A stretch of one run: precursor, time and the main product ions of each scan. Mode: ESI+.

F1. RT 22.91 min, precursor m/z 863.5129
strong (>30%): 778.556 595.388 719.485 146.977
medium (5-30%): 573.597 86.118 595.961 465.233 574.192
weak (<5%): 476.302 680.627 488.211 263.067 184.084

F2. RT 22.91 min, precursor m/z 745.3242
strong (>30%): 286.265 184.075 556.445
medium (5-30%): 728.339 356.111 359.968 621.506 429.033 359.030 354.977 429.948 621.972 225.078 73.050

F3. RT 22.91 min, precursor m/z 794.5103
strong (>30%): 184.055 185.066
medium (5-30%): 186.058 736.451 86.120 162.940
weak (<5%): 671.513 187.130

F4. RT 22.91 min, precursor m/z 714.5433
strong (>30%): 183.985
medium (5-30%): 184.992 510.827 578.966 606.021
weak (<5%): 469.162 426.770 384.716 468.775 515.013 356.754 564.823 591.896 441.809

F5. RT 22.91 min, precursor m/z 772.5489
strong (>30%): 184.017
medium (5-30%): 489.981 239.133 221.093
weak (<5%): 268.318 86.064 295.065 648.544

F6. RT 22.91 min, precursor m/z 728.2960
strong (>30%): 184.140
medium (5-30%): 185.102 186.107 287.235
weak (<5%): 286.297 86.069

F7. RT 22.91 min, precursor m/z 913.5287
strong (>30%): 645.549 828.570 769.527
medium (5-30%): 146.904 623.483 526.445 184.168
weak (<5%): 653.403 623.846 633.172

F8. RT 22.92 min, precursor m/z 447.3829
strong (>30%): 165.040 148.996 429.459 361.010 447.388
medium (5-30%): 135.055 56.984 71.040 167.020 91.005 99.025 73.050 401.490 163.119

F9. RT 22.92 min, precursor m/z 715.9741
strong (>30%): 384.794 510.829 426.825 468.902 578.966 605.972 514.794 542.872 441.703
medium (5-30%): 592.063 483.954 399.767 356.887 425.727

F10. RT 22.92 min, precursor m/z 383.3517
strong (>30%): 56.989 85.025 71.098 109.084 80.986 95.083 113.042 67.063 97.034 83.044 123.135 69.020 197.043
medium (5-30%): 213.062

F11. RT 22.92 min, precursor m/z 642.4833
strong (>30%): 583.416 104.060 314.236
medium (5-30%): 263.211 513.306 530.447 262.217 102.000 369.265 625.424 569.547 586.326 600.169
weak (<5%): 340.301

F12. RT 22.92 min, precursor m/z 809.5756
strong (>30%): 184.083 185.025
medium (5-30%): 186.060 86.100
weak (<5%): 187.058

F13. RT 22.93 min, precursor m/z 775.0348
strong (>30%): 509.916 541.939 467.803 184.092 577.998 513.747 482.934 383.826 591.054 551.851
medium (5-30%): 591.851 510.376 85.982 440.757

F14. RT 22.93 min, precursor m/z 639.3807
strong (>30%): 527.276 583.368 471.207 363.192
medium (5-30%): 307.098 415.150 419.281

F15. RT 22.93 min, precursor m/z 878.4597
strong (>30%): 305.930
medium (5-30%): 695.495 184.030 878.464 104.101 86.038 609.388 601.448 593.348 147.022
weak (<5%): 819.329 314.195

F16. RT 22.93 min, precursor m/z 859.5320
strong (>30%): 184.023 262.210 502.375
medium (5-30%): 518.517 600.561 86.113 476.313 185.121 313.170 314.257 500.678 264.265 103.993 95.065

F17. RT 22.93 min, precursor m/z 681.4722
strong (>30%): 119.020 120.081
medium (5-30%): 184.049 121.045
weak (<5%): 627.416

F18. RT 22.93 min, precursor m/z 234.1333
strong (>30%): 173.142 217.044 155.044 111.032
medium (5-30%): 83.009 44.908 54.943 199.241 56.947 100.989 89.092 178.069 129.023 85.097

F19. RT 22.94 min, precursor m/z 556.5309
strong (>30%): 500.340 95.104 258.228 225.218 97.083 444.180
medium (5-30%): 81.019 109.123 70.956 83.104 85.117 135.082 240.185 123.124

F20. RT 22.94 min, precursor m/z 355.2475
strong (>30%): 285.038 73.080 91.018
medium (5-30%): 57.035 249.180 269.165 95.067 268.785 149.034 109.059 267.025 85.026 165.093 81.050

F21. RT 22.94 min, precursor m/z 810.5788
strong (>30%): 184.089 185.035
medium (5-30%): 186.004 187.073

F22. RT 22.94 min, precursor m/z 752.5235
strong (>30%): 184.102 569.536 146.957 693.498
medium (5-30%): 547.454 86.090
weak (<5%): 185.027

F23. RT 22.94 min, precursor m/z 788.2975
strong (>30%): 184.035 267.279 647.491
medium (5-30%): 310.285 95.069 86.072
weak (<5%): 185.060 266.267 96.991 109.131 124.997 123.114 574.081

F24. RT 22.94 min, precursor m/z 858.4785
strong (>30%): 184.052
medium (5-30%): 283.048 502.375 476.352 576.549 283.960 185.034 286.016
weak (<5%): 242.136 125.078 241.794

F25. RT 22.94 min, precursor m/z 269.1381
strong (>30%): 98.992 99.956 56.948 158.126 70.922
medium (5-30%): 54.932 227.992 68.943 85.095 95.013 251.964 55.930 103.059 83.062

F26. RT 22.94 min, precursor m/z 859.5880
strong (>30%): 184.049 599.559
medium (5-30%): 502.339 313.361 185.059 476.420 282.958 503.351 286.037 413.167 813.575 286.976 477.228
weak (<5%): 284.964

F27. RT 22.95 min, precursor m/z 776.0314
strong (>30%): 595.483 719.487 146.930
medium (5-30%): 573.581 86.034
weak (<5%): 465.304 184.031

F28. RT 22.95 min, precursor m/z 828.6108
strong (>30%): 645.568
medium (5-30%): 769.582 146.939 623.644 184.036
weak (<5%): 337.352

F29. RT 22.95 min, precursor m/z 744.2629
strong (>30%): 355.068 358.929 429.208 184.026 620.549
medium (5-30%): 285.013 371.131 299.040 73.005 511.960 490.113 427.681 91.089 496.883

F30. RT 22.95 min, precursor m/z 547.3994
strong (>30%): 111.071 128.982 135.000 121.017 83.033 69.058 71.023 95.067 81.053 85.084 119.073
medium (5-30%): 210.232 184.074 109.070

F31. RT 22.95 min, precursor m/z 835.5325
strong (>30%): 577.645 184.075 576.512
medium (5-30%): 575.488 184.933 81.087 495.554 186.058 95.104
weak (<5%): 577.203 313.141 314.207 123.117 239.207

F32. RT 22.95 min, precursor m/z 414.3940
strong (>30%): 112.976 67.004 308.297 85.116 131.055
medium (5-30%): 95.067 71.063 56.981 81.044 127.089
weak (<5%): 302.133 82.937 128.969 361.199

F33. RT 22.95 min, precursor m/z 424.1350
strong (>30%): 368.177 98.954
medium (5-30%): 367.069 348.160 56.928
weak (<5%): 292.132 239.168 89.055 291.155

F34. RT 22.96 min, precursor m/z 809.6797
strong (>30%): 184.159 185.000
medium (5-30%): 185.983

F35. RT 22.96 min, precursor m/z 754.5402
strong (>30%): 184.113
medium (5-30%): 185.084 570.603
weak (<5%): 86.077

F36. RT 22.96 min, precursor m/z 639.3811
strong (>30%): 584.365 528.328 472.193 364.141 527.345 363.241
medium (5-30%): 471.191 307.212 420.291 583.326 416.122 308.221 415.214 419.091

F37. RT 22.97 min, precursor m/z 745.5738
strong (>30%): 556.549 184.024
medium (5-30%): 356.107 355.011 286.264 430.073 359.050 359.881 621.583 284.890 298.984 429.164 540.849 73.014

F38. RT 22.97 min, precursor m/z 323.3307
strong (>30%): 97.092 95.034 69.007 56.961 109.073 80.972 71.040 123.088 305.332 85.108
medium (5-30%): 66.924 54.907 137.138 179.167

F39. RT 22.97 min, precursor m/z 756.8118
strong (>30%): 183.889
medium (5-30%): 494.402
weak (<5%): 182.986

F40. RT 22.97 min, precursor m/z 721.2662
strong (>30%): 184.068 704.326
medium (5-30%): 258.249 597.510 146.876 185.037 257.919
weak (<5%): 549.336 86.111 84.973 596.501

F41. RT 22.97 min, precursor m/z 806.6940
strong (>30%): 806.687 520.363 98.035
medium (5-30%): 526.395 502.376 86.935 125.968 337.236 623.548 185.860 544.427 105.876
weak (<5%): 443.294 120.152

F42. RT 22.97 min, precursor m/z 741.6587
strong (>30%): 184.038 185.019 186.105
weak (<5%): 86.116

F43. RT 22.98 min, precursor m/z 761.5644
strong (>30%): 184.059 578.591
medium (5-30%): 185.032 186.080 702.684 85.985 577.564 146.879
weak (<5%): 187.082

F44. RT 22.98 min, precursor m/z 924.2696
strong (>30%): 355.085 359.043
medium (5-30%): 285.077 298.265 358.705 788.438 299.084 149.092 355.426 269.031 302.022 91.028 779.919 406.261

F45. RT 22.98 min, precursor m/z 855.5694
strong (>30%): 184.071 672.449 578.581 672.798 796.504
medium (5-30%): 146.926 576.540 650.543 671.515 185.067 577.423 575.468 81.001 577.822

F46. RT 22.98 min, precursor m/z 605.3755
strong (>30%): 549.337 493.312
medium (5-30%): 437.197

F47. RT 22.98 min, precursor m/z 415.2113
strong (>30%): 119.078 120.121
medium (5-30%): 151.042 152.020 191.111
weak (<5%): 90.985 201.972 177.059 360.020 345.853 111.023 82.964 192.152 135.100

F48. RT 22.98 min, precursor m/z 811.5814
strong (>30%): 184.032 185.005
medium (5-30%): 186.093
weak (<5%): 187.068

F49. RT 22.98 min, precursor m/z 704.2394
strong (>30%): 184.011
medium (5-30%): 258.259 184.993
weak (<5%): 186.036

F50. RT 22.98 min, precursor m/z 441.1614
strong (>30%): 99.032 352.084
medium (5-30%): 381.246 158.928 181.084 109.019 96.987 57.012 153.053 199.104 135.052 341.376 123.106 385.334

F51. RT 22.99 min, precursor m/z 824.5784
strong (>30%): 184.063
medium (5-30%): 643.484 185.026 767.563 86.097

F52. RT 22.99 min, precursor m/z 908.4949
strong (>30%): 526.333 502.313 241.932 285.969 282.869 73.915 184.059
medium (5-30%): 283.173 626.624 163.026 575.718 443.269 648.489 284.021

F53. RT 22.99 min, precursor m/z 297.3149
strong (>30%): 227.022 56.979 69.030 54.972 83.044 225.114 81.029 71.088
medium (5-30%): 72.993 91.066 85.056 226.080 133.081 283.140

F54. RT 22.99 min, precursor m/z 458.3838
strong (>30%): 127.119 181.058 203.183 402.237 308.337 199.181
medium (5-30%): 153.140 109.084 185.126 89.025 70.983 56.897 401.079 346.029

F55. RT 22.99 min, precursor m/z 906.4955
strong (>30%): 268.062 283.947 526.421 184.085 331.107 502.373 355.035 358.948 429.059 285.127 337.313 467.261 450.215 104.102

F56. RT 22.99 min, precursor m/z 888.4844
strong (>30%): 104.143 86.080 184.056 464.220 502.322 526.248 514.280 267.993 331.115 248.929 345.131
medium (5-30%): 267.286 512.160 590.302

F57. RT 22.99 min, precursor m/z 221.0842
strong (>30%): 149.083
medium (5-30%): 91.032 73.094 93.035 208.996 56.961 75.037
weak (<5%): 69.042 44.973 111.098 167.019 108.991 176.925

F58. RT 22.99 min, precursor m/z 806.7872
strong (>30%): 184.066
medium (5-30%): 520.379 502.355 526.385 623.558
weak (<5%): 97.947 337.315 97.080 544.429

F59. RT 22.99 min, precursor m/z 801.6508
strong (>30%): 184.074 381.353 382.387
medium (5-30%): 604.560 185.008
weak (<5%): 86.042

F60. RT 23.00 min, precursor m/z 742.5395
strong (>30%): 184.071 619.524
medium (5-30%): 185.115 147.006 538.856
weak (<5%): 511.811 620.851

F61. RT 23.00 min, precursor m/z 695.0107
strong (>30%): 554.071 526.931 512.002 469.768 470.121
medium (5-30%): 636.018 553.633 585.755 512.817 428.283 428.748 384.751 589.838 385.958

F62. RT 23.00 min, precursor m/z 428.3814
strong (>30%): 203.045 204.028 139.077
medium (5-30%): 185.102 71.065 186.095 140.031 56.977 121.112 122.106
weak (<5%): 81.035 72.085 97.108 157.048

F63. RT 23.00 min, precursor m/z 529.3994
strong (>30%): 184.030 104.093
medium (5-30%): 511.409 86.114

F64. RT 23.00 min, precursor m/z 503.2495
strong (>30%): 419.144 337.097 421.121
medium (5-30%): 339.107 254.982 353.101 268.968 270.974 437.128
weak (<5%): 447.277 299.070

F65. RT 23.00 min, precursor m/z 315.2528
strong (>30%): 139.083 203.085 121.066 56.900 149.067 81.050
medium (5-30%): 91.105 185.017 226.108 55.002 92.086 93.025 69.022 111.138

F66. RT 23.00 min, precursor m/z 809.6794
strong (>30%): 184.094
medium (5-30%): 185.027 186.062 86.097

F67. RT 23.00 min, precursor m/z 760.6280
strong (>30%): 184.037 577.623
medium (5-30%): 185.070 186.007 146.914 86.057 701.516
weak (<5%): 701.883

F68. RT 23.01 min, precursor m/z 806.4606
strong (>30%): 183.966 86.865
medium (5-30%): 520.370 526.403 502.375
weak (<5%): 623.611

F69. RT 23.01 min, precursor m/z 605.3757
strong (>30%): 550.315 494.274
medium (5-30%): 493.201 314.311 549.352 438.145 550.814 184.084

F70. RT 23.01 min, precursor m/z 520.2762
strong (>30%): 184.033 104.138 503.285
medium (5-30%): 419.164 502.411 421.206 337.118

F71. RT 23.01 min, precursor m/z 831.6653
strong (>30%): 184.050 648.603 772.608
medium (5-30%): 185.089 86.076
weak (<5%): 647.583 646.576 146.991

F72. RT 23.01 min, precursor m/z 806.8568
strong (>30%): 183.781
medium (5-30%): 86.877 520.413 502.439
weak (<5%): 526.388

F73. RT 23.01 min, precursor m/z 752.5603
strong (>30%): 569.524 183.996 693.454 752.566 147.033
medium (5-30%): 547.463 86.075

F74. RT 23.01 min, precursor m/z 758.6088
strong (>30%): 184.059
medium (5-30%): 185.001 186.050

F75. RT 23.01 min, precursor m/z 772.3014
strong (>30%): 184.012 648.619 490.024
medium (5-30%): 534.052 268.284 221.034 239.012 225.062 294.282 69.081 97.129 369.098 299.023 71.072

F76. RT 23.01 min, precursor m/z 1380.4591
strong (>30%): 504.824 462.990 546.802 574.904 532.855 647.990 616.899 104.118 633.870 563.632 502.444 675.982 622.131 587.981

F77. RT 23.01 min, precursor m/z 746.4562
strong (>30%): 184.039 605.375 549.263
medium (5-30%): 557.502 493.265 142.124 355.075 185.093 507.743 286.265 429.081 665.565 356.055 605.887

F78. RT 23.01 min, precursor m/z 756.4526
strong (>30%): 183.864

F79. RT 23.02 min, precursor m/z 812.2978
strong (>30%): 184.122
medium (5-30%): 185.031 186.013
weak (<5%): 86.106 812.292 125.095 629.508

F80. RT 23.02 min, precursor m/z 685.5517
strong (>30%): 570.583
medium (5-30%): 184.166 359.061 430.150 360.155 225.186
weak (<5%): 571.435 349.307 72.890 238.915 667.573 356.055 149.067 355.018

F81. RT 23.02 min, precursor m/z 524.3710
strong (>30%): 184.084 104.096 524.364
medium (5-30%): 506.429
weak (<5%): 341.258

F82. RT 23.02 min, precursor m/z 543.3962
strong (>30%): 431.293 487.345
medium (5-30%): 375.248

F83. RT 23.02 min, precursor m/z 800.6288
strong (>30%): 184.117 381.384
medium (5-30%): 603.638
weak (<5%): 265.209 86.085

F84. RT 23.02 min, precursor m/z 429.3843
strong (>30%): 165.153 429.383
medium (5-30%): 163.211 205.168 191.143 219.163 177.142 57.076 149.106 175.127 233.161 401.383
weak (<5%): 201.150 303.277

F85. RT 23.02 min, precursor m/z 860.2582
strong (>30%): 264.193 282.334
medium (5-30%): 184.093 95.109 109.095 590.036 81.091 860.269 83.087 262.291 97.057 239.283 314.362 211.217

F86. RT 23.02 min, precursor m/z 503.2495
strong (>30%): 420.247 338.121 422.179
medium (5-30%): 337.084 340.040 419.213 354.152 255.986 271.994 269.993 421.163 255.027 268.951 339.072

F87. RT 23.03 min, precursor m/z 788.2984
strong (>30%): 184.078
medium (5-30%): 230.245 607.520 731.462 146.992 86.050 772.350
weak (<5%): 534.032 185.069 490.314 104.092

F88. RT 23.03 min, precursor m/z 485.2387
strong (>30%): 337.085 419.179 254.979 421.160
medium (5-30%): 268.908 339.094 271.000 353.085 429.270
weak (<5%): 257.027

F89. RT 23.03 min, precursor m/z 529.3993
strong (>30%): 184.049 104.139
medium (5-30%): 185.042 512.405 105.093 369.256 86.013
weak (<5%): 474.369 347.385

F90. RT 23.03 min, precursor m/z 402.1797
strong (>30%): 255.033 268.987 271.035 99.044 337.086 226.064
medium (5-30%): 296.044 225.064 240.021 239.150 99.949 171.144 222.092 314.103

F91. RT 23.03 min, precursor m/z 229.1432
strong (>30%): 100.102
medium (5-30%): 69.007 113.972 108.017 114.968 55.042 151.045 88.023 97.063
weak (<5%): 101.080 109.121 173.074 105.007 70.967

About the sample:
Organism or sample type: Homo sapiens
Mass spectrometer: Orbitrap Eclipse
This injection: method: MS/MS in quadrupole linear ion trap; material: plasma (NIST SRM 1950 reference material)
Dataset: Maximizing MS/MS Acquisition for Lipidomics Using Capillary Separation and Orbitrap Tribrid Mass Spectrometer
